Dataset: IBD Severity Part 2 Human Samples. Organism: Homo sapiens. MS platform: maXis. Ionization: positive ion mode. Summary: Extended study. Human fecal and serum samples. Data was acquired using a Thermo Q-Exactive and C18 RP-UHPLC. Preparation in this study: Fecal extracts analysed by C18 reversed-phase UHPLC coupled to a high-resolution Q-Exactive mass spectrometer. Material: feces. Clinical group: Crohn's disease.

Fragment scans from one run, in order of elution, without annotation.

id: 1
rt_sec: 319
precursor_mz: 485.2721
MZ: [437.2602, 427.1949, 426.1968, 414.3043, 413.3095, 342.1706, 339.2688, 324.1675, 221.1316, 191.1057, 185.1296, 183.0972, 163.1156, 162.1112, 161.1313, 145.0985, 103.0389, 93.0711, 89.0593, 87.0444, 85.0267, 73.0270]
h: [55, 26, 121, 35, 22, 44, 25, 75, 23, 25, 22, 20, 78, 1000, 30, 21, 44, 28, 62, 20, 39, 20]

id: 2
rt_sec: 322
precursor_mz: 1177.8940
MZ: [786.5996, 785.5948, 768.5912, 767.5863, 751.5850, 750.5788, 749.5766, 377.2984, 376.2944, 375.2906, 359.2894, 358.2832, 357.2801, 340.2718, 339.2686]
h: [14, 18, 15, 38, 12, 31, 59, 12, 87, 354, 32, 258, 1000, 11, 31]

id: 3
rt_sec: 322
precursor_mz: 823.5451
MZ: [823.5430, 821.5316, 806.5374, 805.5321, 788.5282, 787.5232, 769.5079, 485.2781, 469.2788, 468.2756, 467.2697, 450.2637, 449.2592, 432.2540, 431.2478, 413.2403, 358.2842, 357.2793, 177.1133, 144.0778, 133.0861, 89.0587]
h: [1000, 34, 66, 175, 80, 112, 43, 64, 57, 184, 957, 168, 544, 139, 399, 153, 168, 539, 45, 45, 71, 72]

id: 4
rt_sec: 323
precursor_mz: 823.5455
MZ: [823.5449, 821.5156, 806.5276, 805.5312, 788.5222, 787.5181, 492.1861, 469.2669, 468.2726, 467.2690, 465.2529, 450.2620, 449.2574, 432.2488, 431.2494, 413.2422, 358.2806, 357.2800, 177.1124, 168.1071, 133.0855, 124.0820]
h: [1000, 118, 67, 174, 63, 84, 49, 58, 240, 867, 52, 181, 441, 143, 384, 153, 94, 411, 61, 53, 154, 49]

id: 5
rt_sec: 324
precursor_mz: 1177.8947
MZ: [786.5956, 785.6038, 768.5856, 767.5863, 750.5823, 749.5714, 589.2987, 391.2899, 376.2937, 375.2903, 359.2883, 358.2829, 357.2799, 355.2638, 340.2800, 339.2748, 243.2150, 175.1478]
h: [12, 29, 14, 50, 14, 38, 22, 12, 79, 308, 36, 210, 1000, 16, 11, 41, 15, 12]

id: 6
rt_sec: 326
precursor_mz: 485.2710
MZ: [482.3188, 437.2602, 426.1916, 423.2146, 343.1747, 342.1739, 325.1678, 324.1612, 301.1443, 296.1665, 292.2350, 235.1312, 213.1601, 201.1642, 189.1308, 163.1149, 162.1116, 159.1124, 149.1304, 103.0392, 90.9761, 85.0303]
h: [24, 44, 94, 21, 27, 19, 26, 53, 17, 19, 18, 18, 20, 19, 19, 169, 1000, 22, 29, 35, 18, 22]

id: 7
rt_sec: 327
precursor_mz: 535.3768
MZ: [499.3576, 465.2541, 459.3410, 446.3255, 429.3204, 428.3157, 411.3074, 410.3051, 383.3119, 382.3100, 340.2698, 339.2663, 322.2625, 321.2575, 296.2439, 295.2399, 255.2089, 161.1321, 161.0908, 128.0691, 126.0923, 126.0542]
h: [87, 254, 75, 80, 211, 492, 319, 1000, 174, 433, 155, 396, 78, 320, 89, 227, 96, 91, 171, 210, 64, 85]

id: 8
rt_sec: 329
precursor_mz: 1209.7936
MZ: [1209.7939, 837.5282, 826.8427, 825.5284, 823.5010, 822.5272, 821.5209, 821.3331, 820.9573, 820.5143, 819.9941, 819.5087, 436.2511, 435.2422]
h: [38, 19, 11, 27, 25, 52, 162, 13, 11, 528, 10, 1000, 12, 12]

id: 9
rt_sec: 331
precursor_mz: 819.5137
MZ: [819.5101, 817.4904, 803.5095, 626.3676, 624.3794, 511.2961, 466.2455, 465.2535, 447.2441, 445.2240, 435.2486, 434.2328, 427.2299, 413.2649, 382.2825, 359.2520, 356.3064, 210.1218, 190.1162, 178.1186, 133.0854, 89.0575]
h: [1000, 38, 23, 24, 34, 30, 45, 205, 60, 52, 67, 26, 41, 56, 27, 25, 24, 39, 32, 24, 76, 36]

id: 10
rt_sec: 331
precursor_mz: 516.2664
MZ: [514.3215, 513.3113, 499.3033, 469.2469, 467.2553, 466.2559, 465.2517, 463.2839, 449.2474, 448.2434, 447.2416, 431.2414, 430.2297, 429.2288, 413.2376, 354.1815, 251.1787, 251.0761, 199.1177, 187.1457, 133.1005, 95.0845]
h: [30, 43, 22, 25, 58, 228, 1000, 32, 36, 127, 397, 77, 54, 226, 59, 16, 17, 16, 18, 24, 27, 17]

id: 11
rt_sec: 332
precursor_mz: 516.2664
MZ: [514.3164, 513.3179, 472.3046, 467.2589, 466.2567, 465.2518, 464.3002, 449.2556, 448.2441, 447.2446, 445.2253, 431.2448, 430.2339, 429.2304, 413.2432, 383.3327, 215.1751, 161.1315, 149.1298, 145.0959, 93.0693, 73.0267]
h: [86, 87, 38, 81, 326, 1000, 45, 101, 178, 415, 35, 86, 146, 372, 38, 61, 39, 34, 37, 34, 39, 60]

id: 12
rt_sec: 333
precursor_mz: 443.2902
MZ: [443.2860, 441.3099, 360.2825, 285.1833, 241.1591, 199.1471, 185.1312, 153.0980, 151.0744, 147.1158, 141.0258, 133.0990, 94.0717]
h: [1000, 256, 57, 91, 58, 76, 65, 65, 70, 82, 57, 54, 70]

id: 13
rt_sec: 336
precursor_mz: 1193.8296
MZ: [823.5404, 808.5692, 807.5651, 806.5650, 805.5590, 804.5468, 803.5418, 802.5394, 802.0493, 801.5423, 614.4082, 597.3923, 417.2891, 416.2853, 415.2814, 414.2687, 413.2651, 392.2883, 391.2829, 375.2879, 373.2743, 357.2777]
h: [15, 19, 53, 123, 305, 40, 55, 20, 20, 40, 16, 17, 24, 208, 1000, 90, 284, 16, 68, 21, 27, 42]

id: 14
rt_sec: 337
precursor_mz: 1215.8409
MZ: [1215.8323, 1213.8190, 829.5562, 828.5366, 827.5381, 826.5461, 825.5483, 824.5441, 823.5404, 823.0314, 822.5293, 821.5253]
h: [134, 16, 23, 17, 34, 33, 153, 521, 1000, 11, 51, 85]

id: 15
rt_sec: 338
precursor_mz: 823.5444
MZ: [823.5395, 821.5242, 807.5293, 806.5369, 805.5305, 757.5206, 467.2635, 465.2512, 449.2574, 448.2532, 447.2415, 437.2589, 435.3513, 431.2555, 429.2497, 418.3404, 417.3359, 400.3313, 399.3254, 381.3112, 357.2782, 339.2693]
h: [1000, 302, 24, 18, 80, 22, 36, 38, 44, 26, 119, 37, 25, 31, 39, 29, 39, 23, 48, 28, 80, 24]

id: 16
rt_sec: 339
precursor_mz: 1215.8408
MZ: [1215.8251, 1213.8156, 1212.8090, 1211.8015, 839.5275, 838.5209, 837.5139, 829.5506, 828.5408, 827.5399, 826.5286, 825.5326, 824.5385, 823.5355, 822.5286, 821.5234, 820.5122, 819.5101, 435.2476]
h: [53, 86, 39, 28, 13, 18, 20, 12, 28, 73, 95, 187, 133, 311, 503, 1000, 352, 454, 18]

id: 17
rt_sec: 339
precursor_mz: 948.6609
MZ: [563.3509, 562.3487, 561.3401, 559.3135, 558.3676, 557.3654, 556.3627, 554.3480, 540.3580, 539.3555, 538.3522, 537.3436, 536.3382, 522.3489, 521.3462, 520.3422, 502.3347, 413.2670, 340.2744, 339.2679, 321.2557, 182.0801]
h: [17, 39, 11, 11, 55, 222, 683, 12, 52, 221, 630, 13, 32, 75, 374, 1000, 13, 20, 11, 47, 11, 46]

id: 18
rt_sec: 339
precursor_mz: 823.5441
MZ: [823.5384, 821.5243, 820.5181, 819.5172, 806.5251, 805.5275, 789.5200, 625.3749, 624.8791, 624.3668, 466.2580, 465.2515, 447.2464, 436.2476, 435.2481, 431.2461, 430.2433, 429.2407, 413.2671, 391.2814, 373.2718, 355.2638]
h: [390, 1000, 87, 123, 96, 114, 40, 76, 48, 121, 42, 95, 45, 76, 306, 65, 82, 211, 79, 74, 111, 49]

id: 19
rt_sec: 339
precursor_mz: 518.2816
MZ: [515.3632, 515.3065, 495.2657, 485.2775, 468.2697, 467.2696, 466.2563, 465.2518, 450.2564, 449.2571, 448.2426, 447.2424, 432.2495, 431.2470, 430.2331, 429.2307, 414.2369, 413.2354, 411.2198, 395.2236, 182.0779, 159.1148]
h: [70, 94, 90, 49, 86, 366, 228, 1000, 171, 880, 207, 979, 218, 726, 152, 502, 188, 524, 138, 157, 89, 45]

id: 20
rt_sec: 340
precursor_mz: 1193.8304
MZ: [806.5516, 805.5507, 804.5477, 803.5442, 605.8987, 605.3961, 431.2759, 415.2721, 414.2691, 413.2661]
h: [26, 142, 543, 1000, 25, 33, 30, 33, 243, 892]

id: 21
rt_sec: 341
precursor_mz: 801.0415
MZ: [606.9023, 606.4003, 605.8983, 605.3959, 431.2774, 415.2728, 414.2695, 413.2663, 408.3108, 392.2877, 391.2841, 373.2739]
h: [16, 41, 84, 116, 35, 23, 190, 1000, 34, 30, 108, 14]

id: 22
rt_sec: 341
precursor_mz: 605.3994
MZ: [605.3959, 597.3984, 419.2627, 412.2554, 411.7629, 411.2593, 410.7589, 410.2572, 402.2569, 401.7528, 401.2518, 392.7462, 392.2861, 392.2457, 391.2847, 374.2789, 373.2739, 357.2770, 356.2667, 355.2630, 337.2532, 309.2563]
h: [668, 21, 39, 32, 24, 172, 541, 1000, 48, 188, 344, 41, 25, 78, 64, 50, 205, 66, 54, 143, 29, 87]

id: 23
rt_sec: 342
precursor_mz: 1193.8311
MZ: [806.5540, 805.5521, 804.5475, 803.5437, 605.4047, 431.2779, 415.2716, 414.2703, 413.2662]
h: [20, 145, 560, 1000, 10, 22, 49, 216, 861]

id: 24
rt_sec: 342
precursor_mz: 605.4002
MZ: [605.3956, 597.3938, 419.2607, 418.2510, 411.2636, 410.7587, 410.2558, 409.2504, 401.7526, 401.2518, 392.2426, 391.2806, 374.2730, 373.2736, 357.2815, 356.2660, 355.2623, 309.2586, 177.1136, 146.0934, 133.0856, 89.0575]
h: [646, 32, 56, 35, 150, 491, 1000, 51, 142, 358, 38, 70, 39, 250, 73, 58, 153, 105, 43, 40, 60, 34]

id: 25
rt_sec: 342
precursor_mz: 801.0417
MZ: [606.4007, 605.8970, 605.3979, 431.2757, 415.2713, 414.2688, 413.2660, 411.2507, 408.3122, 392.2885, 391.2834, 373.2722]
h: [17, 40, 53, 38, 23, 198, 1000, 37, 30, 27, 93, 10]

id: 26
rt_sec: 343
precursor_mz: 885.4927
MZ: [885.4848, 564.2211, 563.2216, 548.2131, 547.2100, 546.2147, 545.2084, 544.1967, 543.1923, 529.2053, 528.2050, 527.1989, 526.1902, 525.1809, 501.2224, 493.3100, 478.2153, 477.2100, 429.2404, 413.2625, 411.2513, 142.9381]
h: [126, 68, 271, 40, 131, 292, 1000, 99, 383, 83, 99, 383, 48, 180, 86, 54, 68, 51, 40, 37, 52, 90]

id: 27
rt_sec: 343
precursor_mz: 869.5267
MZ: [822.5157, 821.5278, 820.5084, 529.2319, 483.3013, 482.2179, 481.2861, 481.2376, 477.2113, 474.3258, 457.3258, 431.2748, 415.2738, 414.2701, 413.2668, 412.2515, 411.2495, 393.2940, 391.2797, 373.2747]
h: [15, 29, 12, 21, 13, 10, 18, 12, 28, 10, 11, 25, 42, 250, 1000, 120, 456, 13, 13, 17]

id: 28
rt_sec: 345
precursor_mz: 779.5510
MZ: [392.2880, 391.2844, 390.2693, 389.2680, 375.2803, 374.2761, 373.2703, 372.2626, 371.2577, 356.2671, 355.2615, 354.2512, 353.2461, 337.2542, 335.2368, 327.2640, 326.2546, 325.2517, 310.2593, 309.2582, 259.1742, 177.1098]
h: [48, 227, 61, 243, 20, 99, 344, 254, 1000, 76, 249, 38, 111, 49, 17, 25, 76, 201, 17, 108, 16, 19]

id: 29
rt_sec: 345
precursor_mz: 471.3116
MZ: [471.3065, 469.2965, 464.2353, 463.2374, 455.3567, 447.2409, 446.7054, 446.2290, 445.2279, 433.2289, 429.2327, 428.2155, 427.2155, 413.2670, 411.2402, 409.2065, 377.2799, 371.1925, 176.1067, 169.0984, 133.0984, 105.0670]
h: [1000, 60, 19, 53, 17, 17, 18, 120, 329, 59, 22, 64, 201, 53, 29, 39, 19, 12, 17, 16, 30, 16]

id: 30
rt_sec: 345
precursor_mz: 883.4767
MZ: [881.5670, 546.2092, 545.1997, 544.1956, 543.1925, 527.1929, 526.1875, 525.1812, 500.3349, 494.2954, 493.2846, 487.2713, 476.1971, 475.2828, 445.2222, 437.2020, 432.3146, 412.2592, 411.2508, 395.2891, 371.2580, 359.2922]
h: [38, 83, 250, 252, 1000, 119, 260, 475, 53, 40, 110, 40, 43, 59, 45, 62, 38, 52, 120, 47, 47, 38]

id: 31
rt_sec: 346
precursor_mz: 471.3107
MZ: [471.3081, 469.2900, 463.2317, 447.2411, 446.2283, 445.2256, 436.2533, 435.2461, 433.2309, 428.2209, 427.2157, 411.2494, 411.2108, 409.2023, 325.2475, 285.2376, 282.3337, 163.1506, 131.0825, 121.1015, 109.0981, 95.0865]
h: [1000, 81, 31, 34, 32, 217, 16, 47, 63, 41, 185, 27, 16, 28, 16, 15, 27, 27, 14, 20, 15, 23]

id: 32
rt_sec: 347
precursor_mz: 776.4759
MZ: [621.3176, 439.1991, 438.1954, 437.1924, 389.2702, 372.2610, 371.2583, 364.2699, 363.2700, 362.2659, 360.2494, 355.2615, 353.2523, 320.2556, 89.0563]
h: [10, 49, 307, 1000, 17, 37, 85, 21, 102, 476, 75, 13, 14, 15, 11]

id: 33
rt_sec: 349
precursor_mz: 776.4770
MZ: [670.9725, 466.2493, 439.2115, 439.1860, 438.1992, 437.1926, 415.2187, 373.2644, 371.2552, 371.2070, 364.2785, 363.2731, 362.2669, 360.2482, 355.2698, 353.2464, 215.0144, 157.0926, 146.0929, 133.0875, 89.0584, 87.0406]
h: [32, 25, 61, 30, 330, 1000, 26, 25, 80, 28, 40, 75, 519, 74, 51, 29, 25, 32, 50, 55, 47, 30]

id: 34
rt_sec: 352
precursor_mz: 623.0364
MZ: [623.0315, 558.0194, 541.0092, 540.0057, 477.9871, 475.9912, 455.9893, 415.9721, 413.9763, 393.9729, 351.9620, 331.9516, 289.9401]
h: [1000, 306, 83, 960, 293, 182, 168, 100, 113, 123, 47, 92, 52]

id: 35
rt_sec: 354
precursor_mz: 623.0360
MZ: [623.0325, 558.0172, 541.0087, 540.0061, 477.9889, 475.9947, 455.9859, 415.9705, 413.9746, 393.9717, 351.9599, 331.9543]
h: [1000, 246, 71, 819, 238, 111, 142, 113, 83, 168, 58, 55]

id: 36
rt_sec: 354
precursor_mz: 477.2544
MZ: [472.2640, 468.2731, 467.2685, 453.2528, 451.2624, 450.2596, 449.2573, 449.1947, 435.2408, 433.2517, 432.2500, 431.2463, 416.2867, 415.2460, 414.2376, 413.2360, 396.2335, 395.2265, 357.2756, 121.1011, 111.0421, 109.1009]
h: [16, 53, 216, 14, 60, 333, 1000, 31, 16, 50, 182, 812, 13, 18, 93, 250, 45, 155, 17, 12, 14, 13]

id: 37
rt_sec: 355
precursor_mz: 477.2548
MZ: [468.2716, 467.2644, 453.2489, 451.2587, 450.2598, 449.2566, 435.2300, 433.2544, 432.2491, 431.9299, 431.2469, 416.2817, 414.2383, 413.2351, 411.1324, 399.2130, 396.2289, 395.2275, 357.2779, 177.1614, 177.1281, 175.1482]
h: [59, 208, 27, 34, 295, 1000, 16, 66, 180, 14, 898, 25, 64, 329, 15, 16, 45, 127, 20, 14, 15, 16]

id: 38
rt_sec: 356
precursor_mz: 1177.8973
MZ: [787.6035, 786.5948, 785.5865, 767.5794, 488.0285, 445.0649, 391.2777, 376.2966, 375.2885, 358.2797, 357.2767, 355.9081]
h: [67, 192, 147, 106, 49, 57, 59, 122, 391, 353, 1000, 47]

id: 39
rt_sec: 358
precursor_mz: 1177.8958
MZ: [788.6052, 787.6011, 786.5977, 785.5942, 769.5911, 768.5871, 767.5838, 394.3037, 393.2999, 377.2964, 376.2925, 375.2894, 359.2859, 358.2821, 357.2788, 339.2679]
h: [28, 179, 613, 1000, 17, 54, 111, 17, 65, 12, 91, 353, 22, 175, 681, 22]

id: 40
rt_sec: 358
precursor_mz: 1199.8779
MZ: [823.5416, 810.5836, 809.5828, 808.5792, 807.5755, 785.5935, 609.4245, 608.9216, 608.4194, 434.2949, 433.2923, 417.2877, 416.2850, 415.2819]
h: [11, 23, 144, 518, 1000, 11, 12, 29, 32, 20, 85, 23, 155, 602]

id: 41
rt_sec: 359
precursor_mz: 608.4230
MZ: [608.4194, 600.4159, 599.9150, 599.4150, 590.9095, 590.4085, 467.2686, 450.2639, 449.2591, 431.2447, 421.7786, 421.2780, 412.7748, 412.2734, 403.7688, 403.2676, 394.2619, 359.2847, 358.2815, 357.2784, 340.2709, 339.2680]
h: [154, 19, 39, 44, 17, 22, 45, 21, 76, 45, 29, 61, 49, 85, 38, 60, 22, 32, 283, 1000, 17, 43]

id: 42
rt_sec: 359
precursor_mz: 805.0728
MZ: [610.4196, 609.9242, 609.4229, 608.9216, 608.4193, 599.9160, 599.4132, 434.2963, 433.2921, 417.2884, 416.2850, 415.2818, 413.2659, 410.3267, 375.2887, 358.2823, 357.2787]
h: [13, 36, 98, 214, 294, 11, 14, 30, 145, 21, 199, 1000, 34, 23, 13, 13, 48]

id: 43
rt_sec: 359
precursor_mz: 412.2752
MZ: [395.2223, 358.2823, 357.2790, 339.2668, 321.2547, 275.1993, 261.1847, 247.1686, 243.2092, 221.1532, 215.1791, 195.1363, 181.1214, 175.1472, 163.1465, 161.1315, 149.1312, 147.1154, 135.1150, 121.0999, 109.1007, 95.0844]
h: [45, 211, 1000, 57, 34, 54, 30, 53, 30, 48, 60, 46, 35, 49, 39, 46, 35, 30, 41, 27, 35, 32]

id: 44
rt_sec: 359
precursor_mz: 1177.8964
MZ: [788.6057, 787.6017, 786.5982, 786.3904, 786.0684, 785.9675, 785.5956, 784.5838, 783.5782, 769.5909, 768.5880, 767.5842, 749.5737, 394.3029, 393.2999, 377.2957, 376.2927, 375.2895, 359.2842, 358.2822, 357.2787, 339.2687]
h: [41, 267, 815, 17, 11, 18, 1000, 12, 21, 29, 96, 192, 17, 26, 104, 20, 147, 540, 35, 284, 739, 37]

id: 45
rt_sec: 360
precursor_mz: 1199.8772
MZ: [810.5851, 809.5825, 808.5800, 807.5762, 806.5634, 805.5603, 609.4238, 608.9222, 608.4200, 434.2968, 433.2928, 417.2898, 416.2857, 415.2821, 414.2694, 413.2663]
h: [24, 145, 514, 1000, 21, 42, 12, 25, 34, 22, 80, 25, 156, 638, 31, 107]

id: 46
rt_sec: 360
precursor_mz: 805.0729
MZ: [610.4216, 609.9227, 609.4232, 608.9210, 608.4194, 607.9130, 607.4124, 599.9152, 599.4164, 434.2954, 433.2923, 417.2874, 416.2853, 415.2818, 414.2698, 413.2662, 410.3265, 409.3167, 408.3120, 375.2888, 358.2823, 357.2787]
h: [11, 28, 83, 180, 243, 48, 62, 10, 12, 30, 140, 22, 205, 1000, 152, 557, 23, 11, 10, 15, 16, 65]

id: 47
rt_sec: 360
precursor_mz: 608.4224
MZ: [608.4198, 599.9141, 599.4141, 467.2670, 449.2566, 447.2412, 431.2482, 421.2784, 412.7737, 412.2731, 411.7679, 411.2647, 410.7584, 410.2574, 403.7697, 403.2674, 402.7618, 402.2625, 359.2849, 358.2821, 357.2787, 339.2691]
h: [113, 29, 36, 31, 58, 65, 33, 46, 35, 77, 67, 171, 43, 75, 29, 45, 29, 53, 38, 266, 1000, 49]

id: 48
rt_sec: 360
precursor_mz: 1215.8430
MZ: [1215.8339, 830.5631, 829.5557, 828.5369, 827.5402, 826.5498, 825.5447, 824.5446, 823.5404, 822.5289, 821.5257, 820.5144, 819.5098, 785.5926, 431.2538]
h: [26, 12, 43, 18, 39, 34, 126, 497, 1000, 175, 320, 24, 26, 14, 34]

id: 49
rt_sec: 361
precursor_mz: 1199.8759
MZ: [810.5851, 809.5827, 808.5794, 807.5756, 806.5635, 805.5598, 609.4214, 608.9209, 608.4181, 607.9142, 607.4116, 434.2961, 433.2920, 417.2884, 416.2855, 415.2817, 414.2698, 413.2661, 357.2783]
h: [25, 142, 510, 1000, 80, 145, 18, 31, 42, 20, 17, 22, 95, 25, 165, 701, 143, 507, 12]

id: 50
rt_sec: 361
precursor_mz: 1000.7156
MZ: [822.5258, 821.5271, 819.5101, 805.5698, 805.0682, 804.5674, 804.0590, 803.5568, 803.0513, 802.5448, 785.5941, 783.5796, 610.4219, 609.9235, 609.4224, 608.9204, 608.4189, 607.9141, 607.4125, 606.9070, 606.4045, 357.2788]
h: [27, 64, 26, 56, 95, 106, 36, 50, 28, 25, 37, 24, 28, 83, 282, 642, 1000, 632, 894, 117, 147, 48]

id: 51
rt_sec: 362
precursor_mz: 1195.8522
MZ: [809.5826, 808.5791, 807.5757, 806.5637, 805.5604, 805.0669, 804.5612, 804.0585, 803.5519, 803.0516, 802.5494, 786.5984, 785.5932, 608.9216, 608.4192, 607.9136, 607.4128, 606.4045, 416.2848, 415.2818, 414.2697, 413.2661]
h: [70, 426, 1000, 163, 345, 27, 35, 17, 37, 12, 13, 20, 35, 16, 32, 25, 40, 11, 12, 61, 37, 161]

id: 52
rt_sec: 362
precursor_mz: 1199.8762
MZ: [810.5856, 809.5828, 808.5793, 807.5759, 806.5638, 805.5596, 609.4207, 608.9209, 608.4186, 607.9124, 607.4112, 434.2959, 433.2920, 417.2885, 416.2857, 415.2818, 414.2694, 413.2659, 357.2771]
h: [26, 141, 512, 1000, 72, 130, 17, 34, 43, 20, 19, 28, 112, 33, 209, 806, 157, 577, 15]

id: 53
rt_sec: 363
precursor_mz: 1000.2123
MZ: [822.5318, 821.5275, 819.5115, 805.5700, 805.0649, 804.5655, 804.0585, 803.5619, 803.0508, 802.5480, 785.5925, 783.5753, 610.4218, 609.9238, 609.4204, 608.9207, 608.4185, 607.9147, 607.4116, 606.9060, 606.4037, 357.2793]
h: [39, 56, 26, 54, 94, 112, 32, 50, 28, 30, 44, 27, 44, 121, 255, 681, 1000, 720, 923, 146, 190, 52]

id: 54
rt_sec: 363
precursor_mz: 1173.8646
MZ: [787.6013, 786.5975, 785.5937, 784.5809, 783.5781, 768.5867, 767.5822, 766.5699, 765.5679, 394.3031, 393.3001, 376.2931, 375.2891, 373.2731, 359.2854, 358.2822, 357.2788, 339.2682]
h: [81, 434, 1000, 100, 205, 46, 105, 13, 29, 17, 78, 91, 419, 49, 16, 181, 868, 29]

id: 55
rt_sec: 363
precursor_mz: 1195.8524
MZ: [809.5832, 808.5792, 807.5758, 806.5635, 805.5603, 805.0651, 804.5609, 804.0627, 803.5506, 803.0536, 802.5485, 786.6009, 785.5952, 608.9197, 608.4193, 607.9142, 607.4118, 606.4044, 416.2880, 415.2813, 414.2692, 413.2662]
h: [74, 426, 1000, 183, 405, 21, 32, 21, 34, 14, 15, 17, 34, 18, 28, 34, 44, 16, 14, 62, 57, 204]

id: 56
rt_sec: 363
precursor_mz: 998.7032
MZ: [822.5295, 821.5179, 819.5092, 805.5670, 805.0680, 804.5667, 804.0602, 803.5545, 786.6042, 785.5883, 784.5869, 783.5760, 610.4200, 609.9219, 609.4196, 608.9210, 608.4185, 607.9143, 607.4112, 606.9053, 606.4042, 357.2792]
h: [51, 60, 33, 48, 102, 109, 54, 70, 26, 33, 31, 44, 33, 92, 285, 623, 977, 789, 1000, 192, 260, 64]

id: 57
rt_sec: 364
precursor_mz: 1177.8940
MZ: [788.6036, 787.5999, 786.5970, 785.5934, 784.5804, 783.5776, 769.5919, 768.5852, 767.5831, 766.5699, 765.5683, 394.3040, 393.3013, 377.2943, 376.2932, 375.2892, 374.2762, 373.2737, 359.2850, 358.2822, 357.2790, 339.2691]
h: [23, 118, 434, 857, 107, 181, 15, 51, 108, 16, 30, 20, 71, 18, 114, 453, 17, 69, 33, 254, 1000, 32]

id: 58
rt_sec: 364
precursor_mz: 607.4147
MZ: [607.4115, 465.2545, 449.2555, 447.2418, 429.2300, 412.2672, 411.7668, 411.2641, 410.7597, 410.2578, 403.2643, 402.7620, 402.2587, 375.2894, 373.2766, 359.2851, 358.2812, 357.2795, 355.2612, 339.2696, 321.2574, 215.1789]
h: [91, 33, 54, 155, 83, 82, 183, 408, 411, 728, 45, 68, 164, 32, 59, 43, 290, 1000, 85, 58, 30, 39]

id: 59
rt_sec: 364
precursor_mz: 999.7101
MZ: [822.5216, 821.5264, 820.5186, 819.5112, 804.5744, 803.5526, 802.5578, 785.5974, 784.5775, 783.5834, 609.9193, 609.4149, 608.9210, 608.4173, 607.9130, 607.4113, 606.9056, 606.4019, 605.3962, 375.2947, 358.2914, 357.2830]
h: [32, 80, 36, 58, 62, 46, 40, 39, 32, 47, 54, 116, 483, 661, 731, 1000, 253, 261, 34, 36, 49, 109]

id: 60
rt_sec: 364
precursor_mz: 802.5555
MZ: [609.4200, 608.9203, 608.4182, 607.9122, 607.4111, 606.9078, 606.4044, 433.2923, 415.2814, 414.2692, 413.2662, 411.2645, 410.7588, 410.2579, 409.3113, 408.3118, 373.2739, 357.2790]
h: [14, 29, 51, 41, 63, 12, 18, 24, 142, 208, 1000, 12, 12, 22, 22, 73, 14, 33]

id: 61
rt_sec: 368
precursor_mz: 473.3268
MZ: [473.3238, 471.3609, 471.3145, 471.2778, 470.3295, 449.2523, 447.2381, 432.2686, 431.2484, 429.2228, 415.2765, 413.2374, 306.2780, 95.0833]
h: [1000, 50, 145, 70, 53, 227, 206, 54, 332, 86, 65, 131, 464, 69]

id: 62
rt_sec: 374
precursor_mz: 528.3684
MZ: [528.3665, 526.3546, 511.2953, 510.3633, 397.2729, 391.1229, 330.2522, 267.1954, 230.1224, 227.1433, 219.1441, 193.1174, 169.1009, 165.0904, 125.0941, 125.0545, 109.1006]
h: [1000, 68, 36, 98, 125, 45, 38, 37, 37, 32, 49, 38, 41, 47, 38, 46, 49]

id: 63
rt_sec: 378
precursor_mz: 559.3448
MZ: [559.3394, 557.2710, 544.3400, 540.3596, 539.3341, 531.2811, 523.3644, 522.3575, 521.3378, 506.3589, 505.3488, 504.3461, 415.2821, 397.2779, 342.2833, 340.2686, 339.2655, 323.2675, 321.2531, 167.0872, 166.0846, 161.1341]
h: [114, 32, 92, 58, 32, 31, 37, 135, 37, 62, 265, 1000, 42, 298, 39, 121, 160, 35, 51, 60, 161, 32]
